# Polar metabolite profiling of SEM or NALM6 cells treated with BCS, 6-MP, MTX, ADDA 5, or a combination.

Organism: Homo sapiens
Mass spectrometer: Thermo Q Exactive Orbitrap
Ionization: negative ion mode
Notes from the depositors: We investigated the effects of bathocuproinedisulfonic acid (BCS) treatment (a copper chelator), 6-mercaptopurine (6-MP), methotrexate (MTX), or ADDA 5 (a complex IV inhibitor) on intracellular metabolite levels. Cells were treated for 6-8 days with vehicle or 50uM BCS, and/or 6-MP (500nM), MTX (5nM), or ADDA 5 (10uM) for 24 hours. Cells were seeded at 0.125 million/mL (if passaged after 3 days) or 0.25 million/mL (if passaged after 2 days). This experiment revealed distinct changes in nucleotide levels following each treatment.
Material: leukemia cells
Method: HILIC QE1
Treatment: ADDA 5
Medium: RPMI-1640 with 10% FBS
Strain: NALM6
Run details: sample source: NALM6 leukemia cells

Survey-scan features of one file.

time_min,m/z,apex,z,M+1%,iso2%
9.16,112.988,7.5e5,-,-,-
9.16,138.986,7.1e5,-,-,-
9.16,142.015,7.1e5,-,-,-
9.16,299.039,6.9e5,-,-,-
9.16,294.084,6.8e5,-,-,-
9.16,364.992,6.5e5,-,-,-
9.16,197.003,6.5e5,-,-,-
9.16,347.043,6.3e5,1,24,-
9.16,207.051,6.3e5,-,-,-
9.16,586.993,6.2e5,-,-,-
9.16,502.981,6.0e5,1,35,-
9.16,98.025,5.7e5,-,-,-
9.16,217.035,5.4e5,-,-,-
9.16,208.046,5.4e5,-,-,-
9.16,520.992,5.4e5,-,-,-
9.16,167.004,5.1e5,-,-,-
9.16,293.176,4.7e5,-,-,-
9.16,276.073,4.4e5,-,-,-
9.16,465.089,4.3e5,-,-,-
9.16,140.983,4.2e5,-,-,-
9.16,185.987,4.1e5,-,-,-
9.16,212.075,4.0e5,-,-,-
9.18,382.064,8.5e5,-,-,-
9.18,601.071,6.1e5,-,-,-
9.22,174.017,3.8e6,-,-,-
9.22,112.017,1.3e6,-,-,-
9.22,145.038,6.3e5,-,-,-
9.24,153.991,4.7e5,-,-,-
9.26,382.064,2.2e6,-,-,-
9.26,601.072,1.9e6,1,20,-
9.26,443.014,1.7e6,1,16,-
9.26,338.074,1.7e6,1,13,-
9.26,503.056,1.3e6,-,-,-
9.26,320.063,1.2e6,-,-,-
9.26,294.084,1.1e6,-,-,-
9.26,583.061,9.9e5,1,22,-
9.26,461.025,7.6e5,1,18,-
9.26,304.061,6.8e5,-,-,-
9.26,635.042,6.1e5,1,23,15
9.26,363.069,5.3e5,-,-,-
9.26,364.053,5.3e5,-,-,-
9.27,135.030,6.1e6,-,-,-
9.27,428.058,2.4e6,-,-,-
9.27,425.039,1.2e6,-,-,-
9.27,189.004,8.4e5,-,-,-
9.27,174.013,6.3e5,-,-,-
9.27,381.032,6.0e5,1,19,-
9.27,399.042,4.3e5,-,-,-
9.30,361.019,9.7e5,-,-,-
9.30,217.016,7.3e5,-,-,-
9.30,251.018,4.8e5,-,-,-
9.33,144.007,5.9e6,-,-,-
9.33,128.012,3.0e6,-,-,-
9.33,180.028,2.5e6,-,-,-
9.33,382.063,1.5e6,-,-,-
9.33,73.017,1.4e6,-,-,-
9.33,338.074,1.2e6,-,-,-
9.33,125.996,6.5e5,-,-,-
9.33,113.996,6.3e5,-,-,-
9.33,100.988,5.8e5,-,-,-
9.33,129.038,4.7e5,-,-,-
9.37,504.010,4.7e5,-,-,-
9.38,94.981,7.2e6,-,-,-
9.38,71.014,5.4e6,-,-,-
9.38,89.024,5.0e6,-,-,-
9.38,100.041,3.8e6,-,-,-
9.38,130.999,3.1e6,-,-,-
9.38,149.034,2.7e6,-,-,-
9.38,73.030,2.4e6,-,-,-
9.38,119.035,2.4e6,-,-,-
9.38,86.001,1.5e6,-,-,-
9.38,183.007,1.0e6,-,-,-
9.38,399.042,6.0e5,-,-,-
9.46,174.017,2.0e6,-,-,-
9.46,99.033,1.2e6,-,-,-
9.46,100.017,1.1e6,-,-,-
9.46,172.025,8.3e5,-,-,-
9.46,601.071,6.9e5,1,40,-
9.46,125.996,6.5e5,-,-,-
9.46,129.030,6.2e5,-,-,-
9.46,405.030,6.0e5,-,-,-
9.49,103.004,1.4e6,-,-,-
9.49,145.038,4.6e5,-,-,-
9.49,583.061,4.3e5,1,19,-
9.49,461.025,4.1e5,-,-,-
9.51,399.042,3.1e6,-,-,-
9.51,193.024,2.0e6,-,-,-
9.51,118.999,1.7e6,-,-,-
9.51,417.053,1.4e6,-,-,-
9.51,76.012,1.3e6,-,-,-
9.51,129.015,9.4e5,-,-,-
9.51,129.039,8.8e5,-,-,-
9.51,416.041,8.7e5,1,26,-
9.51,204.999,5.3e5,-,-,-
9.54,424.043,5.1e6,-,-,-
9.54,306.986,4.9e6,1,16,11
9.54,368.009,4.1e6,1,15,-
9.54,257.982,3.5e6,1,15,25
9.54,426.058,2.5e6,-,-,-
9.54,228.997,2.5e6,1,7,-
